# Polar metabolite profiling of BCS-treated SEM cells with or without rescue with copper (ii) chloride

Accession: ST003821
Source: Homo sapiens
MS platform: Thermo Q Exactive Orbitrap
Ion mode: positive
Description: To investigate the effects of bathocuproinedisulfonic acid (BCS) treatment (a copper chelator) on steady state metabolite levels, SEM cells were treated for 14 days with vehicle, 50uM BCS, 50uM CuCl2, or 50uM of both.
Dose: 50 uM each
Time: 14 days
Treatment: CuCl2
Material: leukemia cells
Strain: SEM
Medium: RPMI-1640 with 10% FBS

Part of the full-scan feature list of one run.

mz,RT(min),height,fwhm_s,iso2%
207.109,11.85,1.5e5,14,-
276.071,11.85,1.4e5,12,-
213.035,11.85,1.0e5,11,-
211.003,11.85,1.0e5,15,-
281.026,11.85,1.0e5,12,-
265.976,11.85,8.7e4,11,-
112.967,11.85,7.9e4,17,-
197.023,11.85,6.0e4,11,-
613.154,11.88,3.0e5,12,-
310.086,11.88,2.7e5,12,-
304.102,11.88,8.2e4,9,-
281.953,11.88,7.5e4,14,-
264.072,11.88,7.4e4,14,-
212.056,11.88,6.5e4,9,-
256.951,11.88,5.9e4,11,-
641.146,11.90,1.7e5,12,-
675.079,11.90,1.3e5,12,-
616.158,11.90,6.6e4,14,-
173.081,11.90,6.2e4,149,-
277.102,11.93,2.2e5,12,-
210.061,11.93,1.6e5,11,-
590.088,11.93,1.1e5,14,-
134.967,11.93,1.1e5,20,-
156.948,11.93,9.9e4,20,-
203.150,11.96,6.3e5,17,-
215.016,11.96,4.5e5,11,-
259.093,11.96,7.3e4,8,-
199.108,11.96,6.3e4,58,-
457.303,11.96,6.2e4,96,-
454.096,12.01,1.3e5,12,-
248.077,12.01,8.6e4,17,-
322.076,12.01,7.9e4,12,-
618.130,12.01,6.4e4,6,-
164.921,12.03,1.3e5,14,-
263.087,12.06,4.8e5,12,-
142.939,12.06,3.4e5,11,-
249.072,12.06,2.8e5,11,-
245.077,12.06,2.3e5,12,-
319.076,12.06,1.1e5,8,-
271.054,12.06,6.9e4,8,-
215.081,12.08,1.6e5,11,-
262.888,12.08,9.9e4,8,-
280.066,12.11,1.3e5,14,-
201.040,12.11,9.5e4,15,-
621.934,12.11,7.1e4,8,-
506.958,12.16,4.3e5,18,-
546.938,12.16,5.9e4,12,-
506.944,12.18,8.0e5,15,19
547.972,12.18,4.1e5,15,18
524.955,12.18,3.3e5,17,15
523.971,12.18,2.3e5,17,-
528.940,12.18,1.6e5,17,-
563.946,12.18,1.6e5,14,-
561.966,12.18,8.4e4,14,-
566.922,12.18,7.8e4,14,-
97.029,12.18,7.4e4,14,-
522.931,12.18,7.4e4,12,-
444.030,12.21,2.4e5,24,-
528.926,12.21,1.2e5,23,-
578.923,12.21,1.1e5,18,-
274.041,12.21,1.1e5,15,-
537.898,12.21,8.8e4,18,-
698.966,12.21,7.2e4,11,-
565.980,12.21,6.3e4,12,-
569.951,12.21,6.0e4,17,-
256.030,12.23,1.4e5,14,-
297.056,12.23,1.2e5,14,-
289.980,12.23,8.0e4,15,-
230.990,12.26,9.1e4,24,-
176.995,12.26,8.6e4,12,-
310.008,12.28,1.4e5,12,-
236.998,12.28,1.2e5,17,-
292.982,12.28,9.9e4,12,-
128.954,12.28,9.0e4,18,-
314.964,12.31,8.0e4,9,-
384.076,12.36,3.5e5,12,-
322.992,12.36,1.6e5,24,-
341.002,12.36,1.1e5,20,-
405.006,12.36,8.4e4,12,-
362.984,12.36,8.1e4,20,-
411.013,12.36,7.7e4,9,-
264.072,12.36,7.6e4,17,-
389.031,12.39,4.4e5,12,-
606.083,12.39,1.6e5,11,-
706.221,12.39,1.1e5,17,-
175.180,12.41,2.3e5,53,-
210.100,12.41,7.8e4,42,-
320.000,12.44,1.3e5,20,-
617.818,12.44,8.3e4,85,-
296.984,12.44,6.0e4,15,-
243.965,12.46,6.8e5,17,-
164.085,12.46,3.2e5,129,-
164.091,12.46,1.6e5,126,-
505.959,12.49,5.4e5,17,-
527.941,12.49,1.3e5,15,-
259.939,12.49,1.2e5,17,-
464.939,12.49,1.1e5,14,-
507.961,12.49,9.0e4,15,-
258.061,12.49,8.9e4,11,-
536.914,12.49,8.6e4,18,-
322.033,12.49,6.7e4,15,-
521.938,12.49,6.6e4,11,-
543.959,12.49,6.5e4,11,-
499.950,12.49,6.1e4,8,-
110.071,12.51,1.7e5,134,-
189.179,12.51,1.4e5,52,-
505.974,12.51,1.4e5,17,-
263.016,12.51,1.3e5,11,-
241.034,12.51,9.1e4,11,-
705.935,12.51,7.0e4,15,-
304.023,12.51,6.6e4,14,-
165.081,12.51,6.1e4,123,-
706.364,12.54,9.3e4,21,-
284.991,12.54,7.9e4,15,-
112.051,12.54,7.9e4,47,-
400.087,12.59,6.5e4,8,-
306.092,12.61,3.4e5,11,-
344.048,12.61,1.4e5,11,-
618.194,12.61,9.1e4,44,-
328.074,12.64,4.5e5,11,-
263.087,12.64,9.2e4,11,-
189.160,12.69,4.5e5,17,-
157.170,12.76,8.1e4,119,-
424.101,12.79,2.0e5,9,-
116.071,12.84,7.9e5,21,-
369.248,12.84,2.3e5,21,-
547.080,12.84,2.2e5,17,-
706.077,12.84,9.8e4,21,-
115.087,12.87,1.9e5,20,-
134.101,12.92,7.2e4,17,-
706.364,12.92,6.6e4,15,-
300.053,12.94,7.1e4,18,-
254.996,12.97,3.3e5,21,-
142.948,12.97,6.3e4,97,-
709.643,12.99,7.4e4,58,-
377.031,12.99,6.6e4,11,-
405.026,13.02,2.0e5,11,-
400.070,13.02,1.3e5,14,-
618.069,13.02,1.1e5,82,-
619.943,13.07,7.3e4,43,-
620.068,13.07,6.7e4,34,-
545.981,13.12,1.7e5,18,-
545.966,13.12,1.5e5,15,30
562.991,13.12,7.0e4,21,-
144.102,13.15,5.0e5,21,-
563.975,13.15,4.4e5,18,18
561.941,13.15,9.6e4,15,-
576.918,13.15,8.6e4,20,-
586.992,13.15,6.7e4,15,-
405.008,13.17,1.4e5,12,-
598.067,13.17,1.3e5,12,-
585.958,13.17,9.8e4,15,-
603.023,13.17,6.5e4,11,-
618.320,13.17,6.2e4,40,-
710.072,13.25,1.8e5,100,-
617.943,13.25,1.4e5,72,-
162.132,13.25,8.8e4,23,-
708.506,13.27,8.8e4,90,-
243.158,13.27,8.2e4,20,-
152.057,13.32,1.7e5,67,-
274.056,13.32,6.0e4,11,-
279.010,13.35,4.6e5,11,-
710.359,13.35,9.6e4,35,-
257.029,13.35,9.4e4,12,-
712.072,13.35,7.4e4,29,-
705.934,13.35,6.0e4,30,-
294.984,13.37,6.6e4,8,-
828.419,13.40,6.1e4,18,-
830.918,13.42,6.5e4,15,-
621.689,13.50,7.2e4,30,-
171.102,13.50,6.2e4,109,-
621.565,13.53,8.4e4,34,-
304.899,13.53,7.0e4,43,-
988.877,13.55,1.3e5,24,-
322.909,13.55,7.9e4,66,-
933.609,13.60,9.1e4,14,-
988.700,13.63,2.4e5,14,-
933.663,13.63,9.5e4,17,-
382.875,13.63,6.5e4,73,-
933.774,13.65,1.5e5,15,-
988.346,13.65,9.0e4,14,-
988.759,13.68,1.6e5,9,-
374.902,13.68,6.3e4,34,-
988.464,13.70,1.8e5,20,-
988.582,13.70,1.7e5,30,-
933.886,13.70,8.7e4,11,-
988.523,13.73,1.7e5,12,-
396.914,13.73,1.1e5,306,-
988.936,13.73,8.0e4,17,-
351.936,13.73,6.0e4,43,-
988.818,13.76,1.8e5,15,-
988.642,13.76,1.6e5,24,-
400.886,13.76,7.1e4,73,-
186.124,13.78,8.0e4,20,-
988.406,13.83,2.2e5,8,-
621.439,13.83,1.2e5,32,-
712.501,13.83,9.5e4,64,-
933.720,13.83,7.0e4,9,-
116.143,13.83,5.9e4,79,-
709.929,13.86,2.0e5,15,-
